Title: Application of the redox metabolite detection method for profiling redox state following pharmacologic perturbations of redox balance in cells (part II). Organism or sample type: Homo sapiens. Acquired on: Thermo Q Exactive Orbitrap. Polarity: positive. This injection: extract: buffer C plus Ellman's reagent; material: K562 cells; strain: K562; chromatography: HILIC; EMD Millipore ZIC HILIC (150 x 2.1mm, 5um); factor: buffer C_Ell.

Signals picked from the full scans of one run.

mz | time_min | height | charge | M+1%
158.081 | 4.92 | 1.0e5 | - | -
200.091 | 4.96 | 5.4e5 | - | -
436.931 | 4.96 | 4.1e5 | - | -
491.982 | 4.96 | 3.0e5 | - | -
90.548 | 4.96 | 2.8e5 | - | -
351.010 | 4.96 | 2.7e5 | - | -
189.123 | 4.96 | 2.4e5 | - | -
168.032 | 4.96 | 2.3e5 | - | -
346.160 | 4.96 | 2.3e5 | - | -
90.546 | 4.96 | 2.2e5 | - | -
302.123 | 4.96 | 2.1e5 | - | -
444.031 | 4.96 | 1.8e5 | - | -
313.175 | 4.96 | 1.8e5 | - | -
426.169 | 4.96 | 1.4e5 | - | -
298.096 | 4.96 | 1.3e5 | - | -
314.109 | 4.96 | 1.3e5 | - | -
200.176 | 4.96 | 1.2e5 | - | -
219.134 | 4.96 | 1.2e5 | - | -
272.160 | 4.96 | 1.2e5 | - | -
192.050 | 4.96 | 1.1e5 | - | -
325.142 | 4.96 | 1.1e5 | - | -
365.206 | 4.96 | 8.9e4 | - | -
205.086 | 4.96 | 8.4e4 | - | -
398.174 | 4.96 | 8.0e4 | - | -
163.075 | 4.96 | 7.5e4 | - | -
221.115 | 4.96 | 7.0e4 | - | -
446.347 | 4.96 | 6.3e4 | - | -
156.065 | 4.99 | 4.6e5 | - | -
758.567 | 4.99 | 3.7e5 | - | -
395.126 | 4.99 | 3.4e5 | 1 | 34
345.086 | 4.99 | 3.0e5 | - | -
125.090 | 4.99 | 2.8e5 | - | -
440.184 | 4.99 | 2.8e5 | - | -
139.098 | 4.99 | 2.8e5 | - | -
174.076 | 4.99 | 2.5e5 | - | -
272.112 | 4.99 | 2.4e5 | - | -
381.110 | 4.99 | 2.4e5 | - | -
367.005 | 4.99 | 2.2e5 | - | -
218.102 | 4.99 | 1.8e5 | - | -
704.577 | 4.99 | 1.4e5 | - | -
360.362 | 4.99 | 1.4e5 | - | -
418.007 | 4.99 | 1.3e5 | - | -
379.971 | 4.99 | 1.2e5 | - | -
474.009 | 4.99 | 1.1e5 | - | -
450.933 | 4.99 | 1.1e5 | - | -
372.065 | 4.99 | 9.7e4 | - | -
90.659 | 4.99 | 8.8e4 | - | -
116.107 | 4.99 | 8.7e4 | - | -
144.065 | 5.03 | 7.1e5 | 1 | 8
161.038 | 5.03 | 2.3e5 | - | -
464.373 | 5.03 | 1.4e5 | - | -
784.582 | 5.03 | 8.2e4 | - | -
201.087 | 5.06 | 3.6e5 | - | -
122.096 | 5.06 | 1.7e5 | - | -
193.133 | 5.06 | 8.8e4 | - | -
148.060 | 5.10 | 1.8e5 | - | -
263.160 | 5.10 | 1.3e5 | - | -
557.009 | 5.10 | 1.2e5 | - | -
250.128 | 5.10 | 1.1e5 | - | -
74.098 | 5.10 | 1.0e5 | - | -
819.929 | 5.10 | 7.4e4 | - | -
813.681 | 5.10 | 6.4e4 | - | -
257.149 | 5.10 | 6.0e4 | - | -
228.097 | 5.13 | 5.1e5 | - | -
301.048 | 5.13 | 4.0e5 | - | -
330.059 | 5.13 | 1.8e5 | - | -
440.267 | 5.13 | 1.7e5 | - | -
194.067 | 5.13 | 1.6e5 | - | -
123.091 | 5.13 | 1.5e5 | - | -
217.154 | 5.13 | 1.3e5 | - | -
127.123 | 5.13 | 8.8e4 | - | -
312.227 | 5.13 | 8.5e4 | - | -
167.154 | 5.13 | 6.6e4 | - | -
290.134 | 5.13 | 5.6e4 | - | -
178.086 | 5.17 | 4.9e5 | - | -
113.107 | 5.17 | 1.9e5 | - | -
382.033 | 5.17 | 1.9e5 | - | -
210.196 | 5.17 | 1.8e5 | - | -
448.362 | 5.17 | 1.7e5 | - | -
285.199 | 5.17 | 1.6e5 | - | -
340.267 | 5.17 | 1.4e5 | - | -
383.399 | 5.17 | 1.1e5 | - | -
183.068 | 5.17 | 7.8e4 | - | -
242.157 | 5.17 | 6.8e4 | - | -
211.071 | 5.17 | 6.8e4 | - | -
145.170 | 5.17 | 6.7e4 | - | -
262.164 | 5.21 | 7.9e5 | - | -
240.142 | 5.21 | 1.6e5 | - | -
383.217 | 5.21 | 8.2e4 | - | -
560.469 | 5.21 | 7.6e4 | - | -
304.247 | 5.21 | 7.0e4 | - | -
220.132 | 5.21 | 5.2e4 | - | -
139.119 | 5.24 | 1.1e6 | - | -
630.048 | 5.24 | 9.4e5 | - | -
148.097 | 5.24 | 4.4e5 | - | -
427.073 | 5.24 | 3.4e5 | - | -
139.123 | 5.24 | 2.5e5 | - | -
242.113 | 5.24 | 2.0e5 | - | -
146.980 | 5.24 | 1.8e5 | - | -
120.065 | 5.24 | 1.6e5 | - | -
